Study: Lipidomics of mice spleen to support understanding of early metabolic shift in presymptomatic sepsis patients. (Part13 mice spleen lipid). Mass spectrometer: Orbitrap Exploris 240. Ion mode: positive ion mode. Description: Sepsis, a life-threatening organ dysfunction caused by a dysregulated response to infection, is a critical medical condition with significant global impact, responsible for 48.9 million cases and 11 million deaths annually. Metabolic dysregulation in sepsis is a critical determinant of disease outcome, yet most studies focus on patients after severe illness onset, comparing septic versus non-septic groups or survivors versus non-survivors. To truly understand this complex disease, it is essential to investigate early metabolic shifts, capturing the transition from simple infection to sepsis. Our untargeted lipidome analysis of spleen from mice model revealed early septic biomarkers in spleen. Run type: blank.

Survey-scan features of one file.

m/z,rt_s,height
661.495,1240,7.5e4
888.649,1240,6.8e4
798.925,1240,6.5e4
953.041,1240,6.3e4
363.310,1240,6.1e4
705.520,1240,5.3e4
537.167,1240,5.1e4
849.519,1240,1.0e5
821.601,1240,6.1e4
537.535,1240,5.1e4
636.480,1241,1.1e5
789.577,1241,1.0e5
779.247,1241,9.5e4
1130.332,1241,8.5e4
875.986,1241,7.2e4
820.602,1241,6.6e4
413.266,1241,6.3e4
848.626,1241,6.0e4
798.595,1242,1.2e5
617.467,1242,8.1e4
659.481,1242,7.7e4
763.559,1242,6.4e4
385.179,1242,5.3e4
772.568,1242,1.1e5
869.648,1242,8.8e4
757.556,1242,7.1e4
243.942,1243,2.1e5
811.604,1243,1.0e5
1043.772,1243,1.0e5
735.537,1243,9.1e4
859.628,1243,6.5e4
673.493,1243,6.0e4
875.318,1243,6.0e4
834.225,1243,5.8e4
437.875,1244,7.9e4
914.679,1244,7.7e4
1024.621,1244,7.5e4
543.842,1244,7.1e4
380.337,1244,6.8e4
797.585,1244,5.3e4
709.024,1244,5.1e4
583.879,1244,5.0e4
782.582,1244,8.0e4
285.154,1244,7.0e4
714.527,1244,6.6e4
894.661,1244,6.5e4
719.028,1244,5.6e4
298.347,1244,5.1e4
855.970,1244,4.8e4
991.735,1245,7.1e4
978.762,1245,5.8e4
742.675,1245,5.2e4
294.939,1246,1.6e5
759.901,1246,1.0e5
701.410,1246,6.9e4
728.535,1246,6.3e4
909.556,1246,5.9e4
573.441,1246,5.5e4
760.058,1246,5.3e4
956.708,1246,7.1e4
965.715,1246,6.3e4
436.261,1246,5.6e4
1101.815,1246,4.9e4
751.558,1247,1.0e5
604.791,1247,8.8e4
1013.750,1247,8.7e4
403.353,1247,7.1e4
981.598,1247,6.8e4
425.364,1247,6.3e4
607.960,1247,5.9e4
587.868,1247,5.7e4
934.684,1247,5.5e4
529.414,1247,5.4e4
765.228,1247,5.2e4
864.632,1247,5.0e4
701.193,1248,1.0e5
784.575,1248,7.2e4
835.616,1248,6.4e4
321.264,1248,5.6e4
553.407,1248,5.3e4
284.910,1248,5.2e4
225.043,1248,5.1e4
279.159,1248,5.0e4
762.821,1248,4.8e4
797.929,1248,8.5e4
1042.770,1248,7.2e4
422.882,1248,5.1e4
1188.377,1248,5.1e4
777.576,1249,7.8e4
788.577,1249,6.7e4
686.203,1249,5.6e4
700.520,1249,5.6e4
615.454,1249,5.5e4
623.804,1250,1.0e5
565.855,1250,6.8e4
779.576,1250,6.8e4
848.627,1250,6.3e4
850.250,1250,6.0e4
385.179,1250,4.9e4
760.548,1250,9.5e4
578.437,1250,9.1e4
898.669,1250,6.6e4
469.393,1250,6.4e4
983.716,1250,6.3e4
516.374,1250,6.3e4
584.437,1250,6.3e4
731.036,1250,5.6e4
305.157,1250,5.2e4
624.236,1250,4.9e4
1048.803,1250,4.8e4
485.388,1250,4.8e4
245.100,1251,1.4e5
837.291,1251,9.4e4
232.897,1251,8.7e4
741.546,1251,7.6e4
775.566,1251,7.2e4
410.856,1251,6.7e4
767.562,1251,6.6e4
1041.635,1251,6.4e4
573.359,1251,6.0e4
275.147,1251,5.1e4
673.494,1251,5.0e4
1130.334,1251,7.7e4
1071.792,1251,7.4e4
833.608,1251,6.9e4
439.382,1251,6.6e4
803.589,1252,7.4e4
791.589,1252,7.2e4
759.674,1252,6.6e4
876.638,1252,6.4e4
571.430,1252,6.0e4
387.214,1252,4.9e4
749.549,1253,9.1e4
830.609,1253,8.2e4
510.400,1253,6.2e4
427.267,1253,5.7e4
551.345,1253,5.6e4
537.535,1253,5.6e4
1159.356,1253,5.2e4
639.659,1253,5.2e4
890.651,1253,4.9e4
753.557,1253,8.0e4
663.166,1253,7.2e4
674.504,1253,7.1e4
491.309,1253,6.0e4
933.693,1253,5.7e4
1008.727,1253,5.7e4
1076.763,1253,4.9e4
817.276,1254,8.3e4
477.302,1254,7.2e4
1063.785,1254,6.6e4
795.582,1254,6.2e4
628.464,1254,5.8e4
718.532,1254,5.8e4
745.456,1254,4.9e4
836.624,1255,1.1e5
847.618,1255,9.2e4
672.491,1255,7.6e4
743.546,1255,6.7e4
436.261,1255,6.4e4
505.862,1255,5.9e4
875.319,1255,5.6e4
732.447,1255,5.6e4
365.106,1255,5.1e4
659.514,1255,5.0e4
996.604,1255,8.3e4
436.400,1255,8.1e4
686.506,1255,7.9e4
604.456,1255,7.5e4
601.374,1255,6.4e4
714.528,1255,6.0e4
624.138,1255,5.9e4
218.920,1256,1.3e5
700.427,1256,1.1e5
817.944,1256,7.0e4
379.917,1256,6.5e4
469.296,1256,5.4e4
549.918,1256,5.4e4
259.916,1256,5.4e4
865.529,1256,5.1e4
631.393,1256,4.8e4
301.141,1257,9.3e4
789.482,1257,7.6e4
914.678,1257,7.0e4
734.527,1257,5.2e4
821.502,1257,5.1e4
481.873,1257,4.8e4
262.050,1257,4.8e4
609.381,1257,7.5e4
492.405,1257,5.1e4
286.310,1257,4.8e4
920.558,1258,6.4e4
533.341,1258,6.1e4
673.415,1258,6.0e4
541.450,1258,5.4e4
420.885,1259,1.8e5
515.891,1259,6.5e4
513.322,1259,6.1e4
579.362,1259,5.8e4
284.331,1259,1.4e5
352.898,1259,1.2e5
556.860,1259,1.1e5
624.847,1259,9.4e4
331.209,1259,5.6e4
367.991,1259,4.9e4
332.331,1260,1.9e5
310.009,1260,1.5e5
488.873,1260,1.5e5
312.363,1260,1.4e5
621.842,1260,1.1e5
447.904,1260,1.1e5
369.429,1260,9.5e4
305.157,1260,9.1e4
256.300,1260,9.1e4
557.348,1260,8.0e4
262.916,1260,7.7e4
431.932,1260,7.7e4
311.930,1260,7.3e4
689.830,1260,6.8e4
701.409,1260,6.8e4
417.879,1260,6.4e4
422.882,1260,6.3e4
651.867,1260,6.2e4
228.269,1260,6.1e4
534.866,1260,5.3e4
340.394,1260,5.1e4
340.932,1261,1.6e5
281.905,1261,1.5e5
261.131,1261,1.4e5
273.167,1261,1.3e5
553.855,1261,1.1e5
363.944,1261,6.7e4
583.878,1261,6.2e4
475.326,1261,5.3e4
279.179,1261,2.0e5
770.852,1261,1.9e5
476.907,1261,1.7e5
346.009,1261,1.6e5
497.480,1261,1.4e5
378.901,1261,1.2e5
204.957,1261,1.1e5
718.837,1261,1.0e5
816.844,1261,9.8e4
748.857,1261,9.1e4
757.816,1261,7.3e4
295.153,1261,6.7e4
754.807,1261,6.3e4
686.820,1261,4.8e4
560.871,1262,2.0e5
304.896,1262,1.8e5
446.888,1262,1.7e5
544.894,1262,1.7e5
612.882,1262,1.7e5
395.411,1262,1.7e5
257.197,1262,1.5e5
764.834,1262,1.4e5
440.870,1262,1.2e5
680.869,1262,1.1e5
514.875,1262,1.1e5
838.840,1262,1.1e5
582.863,1262,1.0e5
650.850,1262,9.8e4
906.827,1262,8.3e4
349.018,1262,8.3e4
692.835,1262,7.7e4
900.808,1262,7.3e4
884.832,1262,6.9e4
644.833,1262,6.7e4
825.803,1262,6.0e4
760.822,1262,5.9e4
618.832,1262,5.6e4
854.813,1262,5.2e4
848.795,1262,5.2e4
628.859,1263,2.0e5
220.935,1263,1.7e5
356.909,1263,1.6e5
696.846,1263,1.5e5
832.820,1263,1.0e5
470.890,1263,8.9e4
538.877,1263,8.6e4
712.820,1263,7.8e4
786.824,1263,6.6e4
674.852,1263,6.5e4
742.840,1263,6.0e4
504.859,1263,5.7e4
916.781,1263,5.7e4
780.807,1263,5.6e4
968.796,1263,5.4e4
658.874,1263,5.3e4
890.782,1263,5.3e4
894.791,1263,4.9e4
606.865,1263,8.7e4
508.858,1263,7.9e4
436.872,1263,7.8e4
232.908,1263,6.9e4
215.125,1263,6.7e4
576.845,1263,6.5e4
368.883,1263,6.4e4
300.895,1264,9.4e4
622.842,1264,6.6e4
690.829,1264,6.6e4
758.816,1264,5.5e4
572.846,1264,5.3e4
362.866,1267,1.0e5
430.854,1267,5.8e4
402.902,1267,1.0e5
554.854,1268,8.0e4
418.880,1269,1.3e5
334.915,1269,1.2e5
486.867,1269,1.1e5
294.878,1269,9.2e4
548.838,1273,7.2e4
266.927,1273,8.0e4
425.915,1275,6.2e4
379.014,1277,1.8e5
513.843,1277,1.8e5
488.302,1277,4.8e4
464.873,1279,5.7e4
379.014,1287,1.9e5
513.843,1293,7.8e4
379.014,1319,2.1e5
